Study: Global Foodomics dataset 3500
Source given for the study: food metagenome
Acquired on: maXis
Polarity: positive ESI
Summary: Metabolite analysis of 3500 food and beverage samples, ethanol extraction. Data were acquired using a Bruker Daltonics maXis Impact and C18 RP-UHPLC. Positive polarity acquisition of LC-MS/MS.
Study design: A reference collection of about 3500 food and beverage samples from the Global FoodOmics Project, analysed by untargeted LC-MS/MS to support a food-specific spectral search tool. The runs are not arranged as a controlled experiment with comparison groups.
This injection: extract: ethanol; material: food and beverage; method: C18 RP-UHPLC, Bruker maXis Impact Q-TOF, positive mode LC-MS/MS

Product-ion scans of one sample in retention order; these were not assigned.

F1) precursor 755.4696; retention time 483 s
95.0843[34], 183.1740[66], 184.0733[39], 239.2326[37], 495.4408[1000],
496.4442[310], 497.4471[34], 751.5159[66], 752.5189[182], 753.5193[71]

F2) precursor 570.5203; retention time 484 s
182.1541[33], 200.1644[591], 201.1676[78], 271.2338[27], 336.3309[24],
354.3376[78], 428.4181[18], 568.4969[18], 570.5213[1000]

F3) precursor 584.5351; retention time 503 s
182.1541[38], 200.1636[454], 201.1684[80], 368.3562[73], 442.4313[24],
584.5370[1000]

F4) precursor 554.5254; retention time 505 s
170.1544[103], 184.0733[66], 184.1699[561], 185.1754[80], 354.3342[97],
369.3430[30], 537.5051[26], 538.5074[27], 552.5037[79], 554.5250[1000]

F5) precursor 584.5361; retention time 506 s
168.1385[24], 186.1490[419], 187.1523[54], 200.1632[28], 382.3657[59],
383.3707[18], 439.4339[11], 456.4534[15], 567.5202[11], 584.5362[1000]

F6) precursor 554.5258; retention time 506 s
154.1256[49], 170.1536[340], 171.1576[60], 184.1704[296], 185.1736[49],
355.3440[24], 368.3503[26], 537.5049[33], 552.5134[47], 554.5250[1000]

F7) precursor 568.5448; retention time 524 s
168.1386[32], 170.1543[320], 171.1560[72], 184.1682[178], 368.3525[23],
382.3621[41], 467.3744[29], 551.5249[36], 566.5270[87], 568.5422[1000]

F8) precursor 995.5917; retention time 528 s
304.2648[53], 306.2753[35], 337.2723[27], 353.2708[62], 597.4901[29],
633.5021[67], 634.5121[45], 699.3596[27], 993.5856[55], 995.5914[1000]

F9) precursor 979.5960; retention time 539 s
308.2954[11], 337.2711[30], 355.2796[15], 365.1357[16], 616.5031[12],
617.5044[12], 633.5086[12], 683.3633[21], 699.3462[13], 979.5960[1000]

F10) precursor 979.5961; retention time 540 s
282.2778[13], 337.2769[20], 338.2813[15], 339.2886[15], 365.1345[13],
633.5114[14], 635.5228[14], 683.3632[15], 699.3508[21], 979.5970[1000]

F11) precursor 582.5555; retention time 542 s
104.1073[45], 184.0739[256], 184.1697[551], 185.1707[59], 382.3675[52],
397.3696[92], 398.3698[34], 580.4335[130], 580.5420[61], 582.5574[1000]

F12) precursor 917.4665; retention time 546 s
135.0439[26], 163.0391[1000], 164.0432[112], 237.0745[35], 399.1076[91],
575.3916[34], 633.5074[30], 737.4250[256], 738.4332[137], 739.4318[30]

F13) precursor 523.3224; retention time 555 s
184.0759[396], 365.2686[189], 381.3055[255], 463.3010[1000], 464.3114[361],
523.3233[951]

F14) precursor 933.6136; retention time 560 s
261.2216[434], 262.2246[98], 313.2744[1000], 314.2787[210], 335.2588[871],
336.2616[151], 573.4883[361], 574.4965[142], 591.5004[289], 592.5024[120]

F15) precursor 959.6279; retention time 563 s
261.2221[379], 335.2580[1000], 336.2633[193], 339.2897[992], 340.2937[282],
599.5027[309], 600.5080[162], 617.5134[464], 618.5190[239], 956.6032[121]

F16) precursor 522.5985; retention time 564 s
104.1067[25], 163.0428[32], 184.0749[64], 522.5994[1000]

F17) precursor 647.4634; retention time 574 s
147.1170[47], 184.0739[136], 347.1780[55], 403.2384[33], 441.2988[137],
442.2959[45], 459.3048[37], 647.4589[1000]

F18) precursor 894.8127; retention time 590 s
284.2950[1000], 285.2984[197], 286.3068[56], 383.3160[122], 384.3197[32],
411.3476[210], 412.3508[58], 439.3782[78], 467.4092[121], 468.4122[33]

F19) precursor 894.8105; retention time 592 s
284.2947[1000], 285.2982[207], 286.3047[28], 383.3162[105], 384.3196[27],
411.3474[168], 412.3504[49], 439.3784[60], 467.4096[99], 468.4134[37]

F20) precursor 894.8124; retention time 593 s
284.2949[1000], 285.2983[202], 286.3052[25], 383.3165[106], 384.3198[26],
411.3470[152], 412.3507[40], 439.3787[49], 467.4098[98], 468.4129[34]

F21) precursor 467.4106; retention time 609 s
85.1016[143], 95.0849[266], 109.1022[174], 123.1166[131], 165.1654[122],
183.1735[203], 211.2070[263], 242.2853[111], 464.5225[165], 467.4112[1000]

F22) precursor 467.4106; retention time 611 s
81.0717[105], 85.1030[77], 95.0874[209], 109.1024[220], 123.1160[131],
183.1735[218], 211.2038[124], 464.5155[96], 465.5207[76], 467.4089[1000]

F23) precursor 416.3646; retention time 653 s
122.0739[103], 123.0816[88], 150.0672[694], 151.0756[1000], 152.0817[201],
164.0829[63], 191.1077[249], 192.1088[77], 414.3780[77], 416.3662[504]

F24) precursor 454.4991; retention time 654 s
187.0367[86], 198.2222[51], 226.2490[70], 436.4868[90], 452.5183[1000],
454.4959[793]

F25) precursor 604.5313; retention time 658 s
182.1544[81], 198.1488[95], 306.2789[660], 307.2826[184], 308.2942[752],
309.2987[173], 324.2897[1000], 325.2925[194], 326.3069[137], 342.3022[137]

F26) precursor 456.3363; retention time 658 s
109.1042[52], 226.2523[73], 254.2852[146], 436.4858[83], 437.4912[60],
453.5226[157], 454.4979[1000]

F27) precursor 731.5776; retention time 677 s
184.0736[667], 185.0756[48], 265.1758[59], 293.2075[150], 439.3836[42],
489.3854[38], 503.3694[50], 531.4019[91], 532.4105[51], 731.5784[1000]

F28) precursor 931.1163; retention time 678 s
200.1232[27], 475.2923[36], 533.3307[26], 591.3671[22], 649.4097[29],
707.4550[22], 765.4951[22], 928.1461[28], 928.6374[29], 931.1207[1000]

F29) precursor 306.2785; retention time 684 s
67.0558[29], 95.0865[37], 98.0587[100], 306.2787[1000]

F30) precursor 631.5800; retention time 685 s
306.2794[1000], 307.2814[270], 324.2901[498], 325.2950[91], 628.5284[52],
629.5330[41]

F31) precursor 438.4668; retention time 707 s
186.1841[120], 438.4673[1000]

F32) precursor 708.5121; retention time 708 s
439.2035[91], 495.2668[578], 496.2714[165], 551.3296[828], 552.3322[340],
607.3918[1000], 608.3954[472], 663.4544[919], 664.4578[392], 665.4595[118]

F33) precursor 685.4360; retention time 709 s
685.2925[10], 685.4362[1000]

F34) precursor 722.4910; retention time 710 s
495.2666[687], 496.2698[252], 551.3293[1000], 552.3333[331], 607.3915[972],
608.3943[425], 663.4534[712], 664.4575[326], 685.4359[995], 686.4404[277]

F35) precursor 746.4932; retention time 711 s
495.2711[680], 496.2682[208], 551.3289[962], 552.3333[333], 603.5356[383],
607.3940[993], 608.3994[512], 609.3884[184], 663.4539[1000], 664.4595[453]

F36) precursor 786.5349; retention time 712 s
123.0932[126], 124.0877[1000], 125.0825[326], 184.0738[150], 495.2683[155],
551.3262[271], 607.3907[251], 608.3967[90], 663.4527[259], 664.4527[99]

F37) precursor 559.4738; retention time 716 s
95.0873[321], 149.1329[519], 261.2200[742], 279.2310[1000], 282.2805[439],
306.2827[413], 515.3218[413], 541.4619[325]
